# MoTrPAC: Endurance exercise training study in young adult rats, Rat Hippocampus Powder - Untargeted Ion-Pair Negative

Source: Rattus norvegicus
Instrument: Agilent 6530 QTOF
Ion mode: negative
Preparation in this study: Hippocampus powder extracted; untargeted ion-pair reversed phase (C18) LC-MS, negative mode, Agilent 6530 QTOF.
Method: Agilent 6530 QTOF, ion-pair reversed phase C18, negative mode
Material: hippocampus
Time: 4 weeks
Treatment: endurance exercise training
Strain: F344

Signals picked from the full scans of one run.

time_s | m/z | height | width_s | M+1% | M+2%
647 | 1149.185 | 1.2e3 | 4 | - | -
648 | 638.031 | 2.2e3 | 8 | - | -
648 | 751.040 | 1.4e3 | 5 | - | -
649 | 707.078 | 4.2e3 | 7 | - | -
649 | 1006.165 | 3.9e3 | 5 | 34 | -
649 | 1028.148 | 3.2e3 | 5 | - | -
649 | 1050.129 | 2.6e3 | 5 | 44 | -
649 | 729.059 | 2.3e3 | 6 | - | -
649 | 1072.108 | 1.8e3 | 5 | 31 | -
649 | 240.051 | 1.1e3 | 7 | - | -
649 | 1030.152 | 1.0e3 | 3 | - | -
650 | 1192.089 | 4.0e3 | 6 | 40 | 30
650 | 302.052 | 3.5e3 | 6 | - | -
650 | 342.045 | 2.1e3 | 7 | - | -
650 | 419.987 | 1.8e3 | 5 | - | -
650 | 1170.109 | 1.6e3 | 4 | - | -
650 | 827.057 | 1.2e3 | 6 | - | -
651 | 893.003 | 3.6e3 | 8 | 28 | -
651 | 755.075 | 3.1e3 | 7 | 29 | -
651 | 432.127 | 1.7e3 | 9 | - | -
652 | 914.983 | 2.3e3 | 6 | 34 | -
652 | 587.980 | 1.8e3 | 6 | - | -
652 | 872.022 | 1.6e3 | 11 | - | -
653 | 549.952 | 2.1e3 | 7 | - | -
653 | 744.082 | 1.3e3 | 7 | - | -
653 | 936.968 | 1.1e3 | 9 | - | -
654 | 1056.946 | 3.6e3 | 6 | 29 | -
654 | 612.947 | 2.7e3 | 10 | 35 | -
654 | 1078.929 | 2.3e3 | 6 | 33 | -
654 | 634.930 | 1.9e3 | 11 | - | -
654 | 739.203 | 1.5e3 | 6 | - | -
654 | 728.152 | 1.0e3 | 8 | - | -
655 | 719.907 | 1.3e3 | 6 | - | -
656 | 733.145 | 1.1e3 | 8 | - | -
657 | 768.181 | 1.9e3 | 6 | 36 | -
658 | 652.047 | 4.1e3 | 8 | 32 | -
658 | 674.029 | 1.9e3 | 7 | - | -
659 | 486.876 | 1.1e3 | 15 | - | -
663 | 662.216 | 1.1e3 | 11 | 42 | -
666 | 426.025 | 1.1e3 | 19 | - | -
